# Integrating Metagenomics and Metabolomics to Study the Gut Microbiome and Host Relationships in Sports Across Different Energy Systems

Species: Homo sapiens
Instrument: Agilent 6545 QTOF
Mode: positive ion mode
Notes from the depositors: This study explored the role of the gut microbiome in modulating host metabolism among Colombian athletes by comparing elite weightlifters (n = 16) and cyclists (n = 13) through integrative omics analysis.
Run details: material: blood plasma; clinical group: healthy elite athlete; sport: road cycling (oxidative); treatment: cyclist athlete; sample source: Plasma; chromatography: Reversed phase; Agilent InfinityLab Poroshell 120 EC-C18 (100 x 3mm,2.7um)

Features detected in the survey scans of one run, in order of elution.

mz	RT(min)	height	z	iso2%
191.143	12.64	5.0e3	-	-
832.584	12.64	4.6e3	-	-
689.560	12.64	4.5e3	1	-
810.652	12.64	4.2e3	-	-
772.617	12.64	4.0e3	1	-
598.386	12.64	3.9e3	-	-
731.605	12.64	3.6e3	-	-
732.606	12.64	3.5e3	-	-
701.560	12.64	3.5e3	-	-
706.539	12.64	2.9e3	1	-
797.588	12.64	2.8e3	1	-
291.068	12.64	2.7e3	-	-
781.595	12.64	2.5e3	-	-
687.544	12.64	2.3e3	-	-
715.576	12.64	2.3e3	-	-
730.539	12.64	2.1e3	-	-
385.308	12.64	2.1e3	-	-
717.590	12.64	2.0e3	-	-
820.619	12.64	1.7e3	1	-
754.572	12.64	1.6e3	-	-
147.081	12.64	1.6e3	-	-
287.149	12.64	1.6e3	-	-
799.668	12.64	1.6e3	-	-
724.527	12.64	1.4e3	-	-
819.610	12.64	1.2e3	-	-
125.000	12.64	1.2e3	-	-
820.582	12.64	1.1e3	-	-
752.560	12.64	1.1e3	-	-
801.684	12.64	1.1e3	-	-
369.352	12.64	1.1e3	-	-
718.580	12.65	4.0e3	-	-
506.360	12.65	3.4e3	-	-
746.570	12.65	2.3e3	-	-
675.544	12.65	1.5e3	-	-
566.456	12.65	1.3e3	-	-
221.154	12.65	1.1e3	-	-
822.636	12.65	1.1e3	-	-
725.555	12.65	1.1e3	-	-
395.277	12.67	3.0e3	-	-
209.154	12.67	2.1e3	-	-
315.197	12.67	2.1e3	-	-
355.286	12.67	2.0e3	-	-
657.480	12.67	1.2e3	-	-
479.334	12.69	1.5e3	-	-
372.347	12.69	1.4e3	-	-
540.427	12.70	2.4e3	-	-
546.372	12.70	1.8e3	2	-
613.454	12.70	1.6e3	-	-
112.099	12.70	1.3e3	-	-
614.454	12.70	1.2e3	-	-
862.513	12.70	1.1e3	-	-
890.527	12.70	1.1e3	-	-
121.101	12.72	1.3e3	-	-
524.863	12.73	1.8e3	-	-
569.429	12.73	1.6e3	-	-
537.376	12.73	1.4e3	-	-
770.566	12.73	1.2e3	-	-
107.086	12.75	1.5e3	-	-
57.070	12.75	1.2e3	-	-
905.505	12.75	1.1e3	-	-
487.232	12.77	4.2e3	1	-
502.348	12.77	3.8e3	2	-
525.401	12.77	3.5e3	1	-
503.205	12.77	3.2e3	-	-
380.337	12.77	2.5e3	-	-
228.232	12.77	2.0e3	-	-
279.094	12.77	1.5e3	-	-
401.266	12.77	1.3e3	-	-
165.054	12.77	1.2e3	-	-
460.295	12.77	1.2e3	-	-
385.293	12.78	5.2e3	1	-
363.311	12.78	5.0e3	1	-
465.248	12.78	3.8e3	-	-
471.822	12.78	2.1e3	-	-
493.836	12.78	1.7e3	2	-
865.492	12.78	1.2e3	-	-
570.426	12.78	1.2e3	-	-
163.112	12.78	1.1e3	-	-
481.374	12.80	4.2e3	-	-
89.060	12.80	2.5e3	-	-
450.311	12.80	1.4e3	-	-
283.175	12.80	1.0e3	-	-
437.348	12.82	7.0e3	1	-
480.336	12.82	4.5e3	2	-
536.372	12.82	4.4e3	-	-
311.295	12.82	3.9e3	-	-
161.096	12.82	2.8e3	-	-
191.143	12.82	2.6e3	-	-
355.285	12.82	2.6e3	-	-
395.278	12.82	2.6e3	-	-
135.081	12.82	1.9e3	-	-
772.471	12.82	1.6e3	-	-
942.637	12.82	1.4e3	1	-
415.303	12.82	1.4e3	-	-
283.225	12.82	1.3e3	-	-
341.305	12.83	6.6e3	-	-
305.269	12.83	4.9e3	-	-
458.322	12.83	4.1e3	2	-
898.611	12.83	4.0e3	1	-
151.096	12.83	2.1e3	-	-
133.101	12.83	1.5e3	-	-
534.394	12.83	1.4e3	-	-
135.117	12.83	1.3e3	-	-
102.954	12.83	1.2e3	-	-
449.810	12.85	3.1e3	-	-
496.376	12.85	3.0e3	-	-
762.556	12.85	2.2e3	-	-
195.122	12.85	2.0e3	-	-
227.201	12.85	1.7e3	-	-
128.951	12.85	1.2e3	-	-
883.503	12.85	1.1e3	-	-
427.796	12.87	2.2e3	-	-
366.321	12.87	2.1e3	-	-
327.250	12.87	1.3e3	-	-
71.086	12.87	1.3e3	-	-
239.149	12.87	1.2e3	-	-
419.318	12.87	1.1e3	-	-
494.362	12.88	1.9e3	-	-
118.107	12.88	1.1e3	-	-
626.298	12.92	3.9e3	-	-
623.291	12.92	3.7e3	1	-
606.288	12.92	2.5e3	-	-
566.339	12.92	1.6e3	-	-
118.942	12.92	1.2e3	-	-
230.248	12.92	1.2e3	-	-
222.113	12.92	1.1e3	-	-
646.279	12.93	5.7e3	1	-
506.360	12.93	4.4e3	-	-
424.364	12.93	3.7e3	1	-
104.107	12.93	3.2e3	-	-
487.280	12.93	2.4e3	-	-
662.252	12.93	2.1e3	-	-
607.291	12.93	2.0e3	-	-
240.099	12.93	1.9e3	-	-
628.292	12.93	1.9e3	-	-
368.426	12.93	1.8e3	-	-
259.169	12.93	1.6e3	-	-
869.371	12.93	1.5e3	-	-
619.293	12.93	1.4e3	-	-
531.258	12.95	3.1e3	-	-
407.338	12.95	3.0e3	-	-
547.232	12.95	1.9e3	-	-
889.527	12.95	1.7e3	-	-
445.293	12.95	1.2e3	-	-
866.525	12.95	1.1e3	1	-
551.394	12.95	1.1e3	-	-
503.333	12.95	1.1e3	-	-
429.319	12.97	5.2e3	1	-
167.994	12.97	2.0e3	-	-
429.340	12.97	1.4e3	-	-
288.254	12.97	1.4e3	-	-
395.241	12.98	2.0e3	-	-
908.506	12.98	1.5e3	-	-
881.485	12.98	1.5e3	-	-
705.478	12.98	1.5e3	-	-
101.060	13.00	1.4e3	-	-
769.556	13.00	1.4e3	-	-
99.948	13.02	1.7e3	-	-
163.112	13.03	2.9e3	-	-
661.451	13.03	1.8e3	1	-
920.454	13.03	1.4e3	-	-
865.525	13.03	1.3e3	-	-
770.636	13.03	1.3e3	-	-
232.170	13.05	7.0e3	-	-
454.389	13.05	4.0e3	-	-
311.165	13.05	1.5e3	-	-
406.329	13.05	1.5e3	-	-
141.114	13.05	1.4e3	-	-
451.363	13.05	1.4e3	-	-
860.501	13.05	1.3e3	-	-
114.092	13.05	1.3e3	-	-
101.948	13.05	1.1e3	-	-
468.390	13.06	5.3e3	1	-
473.347	13.06	3.2e3	-	-
617.427	13.06	2.3e3	-	-
881.487	13.06	2.2e3	-	-
311.295	13.06	1.4e3	-	-
591.257	13.06	1.3e3	-	-
455.386	13.06	1.2e3	-	-
445.331	13.06	1.1e3	-	-
575.284	13.08	5.2e3	1	-
224.128	13.08	4.0e3	-	-
474.350	13.08	1.7e3	-	-
472.325	13.08	1.6e3	-	-
566.455	13.08	1.4e3	-	-
886.500	13.08	1.4e3	1	-
537.166	13.08	1.3e3	-	-
489.318	13.08	1.2e3	-	-
283.264	13.08	1.1e3	-	-
573.401	13.10	3.3e3	1	-
906.491	13.10	2.1e3	1	-
118.967	13.10	1.8e3	-	-
115.964	13.10	1.6e3	-	-
503.332	13.10	1.4e3	-	-
909.512	13.10	1.3e3	-	-
865.489	13.10	1.3e3	-	-
177.113	13.10	1.2e3	-	-
133.101	13.10	1.2e3	-	-
419.316	13.10	1.2e3	-	-
111.008	13.10	1.1e3	-	-
888.511	13.10	1.0e3	-	-
880.479	13.11	2.3e3	-	-
607.181	13.11	2.0e3	-	-
247.206	13.11	1.7e3	-	-
798.594	13.11	1.5e3	-	-
150.112	13.11	1.4e3	-	-
778.535	13.11	1.4e3	-	-
111.044	13.11	1.4e3	-	-
105.034	13.11	1.4e3	-	-
132.102	13.11	1.3e3	-	-
637.464	13.11	1.1e3	-	-
279.232	13.13	6.6e3	-	-
504.307	13.13	5.2e3	-	-
483.368	13.13	2.9e3	-	-
464.314	13.13	2.7e3	-	-
538.244	13.13	2.6e3	-	-
882.493	13.13	2.3e3	-	-
249.185	13.13	1.9e3	-	-
107.086	13.13	1.8e3	-	-
319.225	13.13	1.4e3	-	-
165.055	13.13	1.3e3	-	-
908.509	13.13	1.3e3	-	-
504.344	13.13	1.3e3	-	-
122.054	13.13	1.2e3	-	-
820.582	13.13	1.2e3	-	-
491.375	13.13	1.2e3	-	-
904.479	13.15	3.7e3	1	-
517.372	13.15	2.5e3	-	-
165.091	13.15	2.3e3	-	-
505.350	13.15	2.3e3	-	-
221.191	13.15	2.2e3	-	-
291.232	13.15	2.2e3	-	-
930.493	13.15	1.7e3	1	-
191.144	13.15	1.6e3	-	-
123.117	13.15	1.5e3	-	-
746.570	13.15	1.5e3	-	-
461.324	13.15	1.4e3	-	-
751.549	13.15	1.3e3	-	-
921.455	13.15	1.1e3	-	-
512.417	13.16	6.9e3	1	-
485.349	13.16	3.7e3	1	-
529.376	13.16	3.3e3	1	-
441.322	13.16	3.1e3	1	-
619.310	13.16	2.4e3	-	-
323.277	13.16	2.2e3	-	-
222.113	13.16	1.9e3	-	-
346.009	13.16	1.6e3	-	-
84.937	13.16	1.6e3	-	-
397.295	13.20	2.6e3	-	-
414.322	13.20	2.3e3	-	-
271.154	13.20	1.7e3	-	-
227.128	13.20	1.3e3	-	-
315.181	13.20	1.2e3	-	-
943.112	13.21	2.5e3	2	-
563.822	13.21	1.8e3	-	-
564.360	13.21	1.5e3	-	-
561.818	13.21	1.2e3	-	-
623.292	13.23	6.9e3	1	-
1085.691	13.23	6.9e3	1	-
487.280	13.23	6.4e3	1	-
580.291	13.23	6.3e3	1	46
550.831	13.23	6.1e3	2	-
869.373	13.23	5.8e3	1	-
812.513	13.23	5.8e3	2	-
556.443	13.23	5.2e3	1	-
125.000	13.23	4.8e3	-	-
543.346	13.23	4.3e3	2	-
314.030	13.23	4.2e3	-	-
619.295	13.23	4.2e3	1	37
606.286	13.23	3.9e3	1	-
1091.701	13.23	3.9e3	1	-
258.110	13.23	3.9e3	-	-
797.038	13.23	3.7e3	2	-
808.031	13.23	3.7e3	-	-
641.451	13.23	3.6e3	1	-
535.856	13.23	3.3e3	2	-
535.356	13.23	3.0e3	-	-
592.347	13.23	2.8e3	1	-
825.506	13.23	2.1e3	2	-
891.355	13.23	1.8e3	-	-
568.337	13.23	1.8e3	-	-
824.005	13.23	1.8e3	-	-
843.491	13.23	1.7e3	2	-
927.136	13.23	1.7e3	2	-
814.570	13.23	1.5e3	-	-
503.255	13.23	1.4e3	-	-
931.115	13.23	1.2e3	2	-
941.609	13.23	1.1e3	-	-
550.387	13.25	5.1e3	1	-
566.340	13.25	4.4e3	-	-
608.323	13.25	2.3e3	-	-
616.266	13.25	2.0e3	-	-
613.262	13.25	1.7e3	-	-
944.616	13.25	1.4e3	-	-
841.490	13.25	1.3e3	-	-
681.430	13.26	1.8e3	-	-
680.428	13.26	1.7e3	-	-
833.350	13.26	1.4e3	-	-
774.596	13.26	1.4e3	-	-
680.219	13.26	1.3e3	-	-
634.499	13.26	1.3e3	-	-
669.428	13.26	1.3e3	-	-
662.323	13.26	1.2e3	-	-
942.617	13.26	1.2e3	-	-
600.468	13.28	4.7e3	1	-
780.588	13.28	4.0e3	-	-
662.252	13.28	2.1e3	1	-
592.471	13.28	2.1e3	-	-
165.054	13.28	1.1e3	-	-
824.558	13.30	2.3e3	-	-
797.589	13.30	2.0e3	-	-
71.930	13.30	1.8e3	-	-
478.352	13.30	1.4e3	-	-
798.627	13.30	1.3e3	-	-
645.499	13.31	1.6e3	-	-
298.367	13.31	1.3e3	-	-
78.997	13.31	1.1e3	-	-
341.287	13.33	1.7e3	-	-
487.342	13.33	1.4e3	-	-
149.046	13.33	1.3e3	-	-
536.166	13.35	2.2e3	-	-
788.667	13.35	1.9e3	-	-
883.493	13.35	1.6e3	-	-
485.325	13.35	1.3e3	-	-
864.504	13.35	1.2e3	-	-
888.518	13.35	1.1e3	-	-
281.051	13.36	2.4e3	-	-
461.326	13.36	2.2e3	-	-
158.154	13.36	1.6e3	-	-
429.317	13.36	1.5e3	-	-
285.336	13.36	1.3e3	-	-
95.951	13.36	1.3e3	-	-
227.201	13.36	1.2e3	-	-
486.378	13.38	2.3e3	-	-
421.331	13.38	1.8e3	-	-
133.101	13.38	1.3e3	-	-
150.027	13.38	1.3e3	-	-
285.244	13.39	2.3e3	-	-
820.605	13.39	1.9e3	-	-
790.620	13.39	1.5e3	-	-
689.525	13.39	1.3e3	-	-
520.338	13.39	1.2e3	-	-
857.585	13.39	1.1e3	-	-
282.279	13.41	2.8e3	-	-
376.319	13.41	2.2e3	-	-
230.248	13.41	2.0e3	-	-
529.351	13.41	2.0e3	-	-
431.352	13.41	1.5e3	-	-
750.545	13.41	1.4e3	-	-
73.945	13.41	1.2e3	-	-
593.474	13.41	1.1e3	-	-
243.007	13.41	1.1e3	-	-
67.998	13.41	1.1e3	-	-
899.488	13.41	1.0e3	-	-
860.506	13.43	1.9e3	-	-
114.091	13.43	1.5e3	-	-
71.086	13.43	1.3e3	-	-
489.357	13.43	1.2e3	-	-
800.538	13.43	1.1e3	-	-
468.441	13.44	4.1e3	1	-
776.573	13.44	2.3e3	-	-
923.493	13.44	1.1e3	-	-
332.350	13.44	1.1e3	-	-
583.325	13.46	2.4e3	1	-
751.547	13.46	1.4e3	-	-
283.176	13.46	1.4e3	-	-
601.479	13.46	1.3e3	-	-
809.714	13.46	1.1e3	-	-
383.205	13.48	2.2e3	-	-
222.113	13.48	1.6e3	-	-
502.330	13.48	1.4e3	-	-
865.511	13.48	1.1e3	-	-
283.264	13.48	1.1e3	-	-
503.335	13.49	2.9e3	1	-
219.174	13.49	2.7e3	-	-
463.342	13.49	2.3e3	-	-
338.362	13.49	1.8e3	-	-
261.222	13.49	1.7e3	-	-
860.665	13.49	1.7e3	-	-
177.127	13.49	1.6e3	-	-
98.972	13.49	1.5e3	-	-
792.630	13.49	1.5e3	-	-
770.565	13.49	1.4e3	-	-
890.497	13.49	1.3e3	1	-
115.075	13.49	1.1e3	-	-
761.707	13.49	1.1e3	-	-
572.369	13.51	2.7e3	-	-
167.107	13.51	2.0e3	-	-
788.672	13.51	1.7e3	-	-
818.552	13.51	1.5e3	-	-
736.520	13.51	1.4e3	-	-
150.113	13.51	1.1e3	-	-
876.465	13.51	1.1e3	-	-
675.508	13.51	1.1e3	-	-
101.948	13.51	1.1e3	-	-
287.222	13.53	3.5e3	-	-
688.522	13.53	3.2e3	-	-
157.123	13.53	3.2e3	-	-
97.065	13.53	2.6e3	-	-
97.101	13.53	2.4e3	-	-
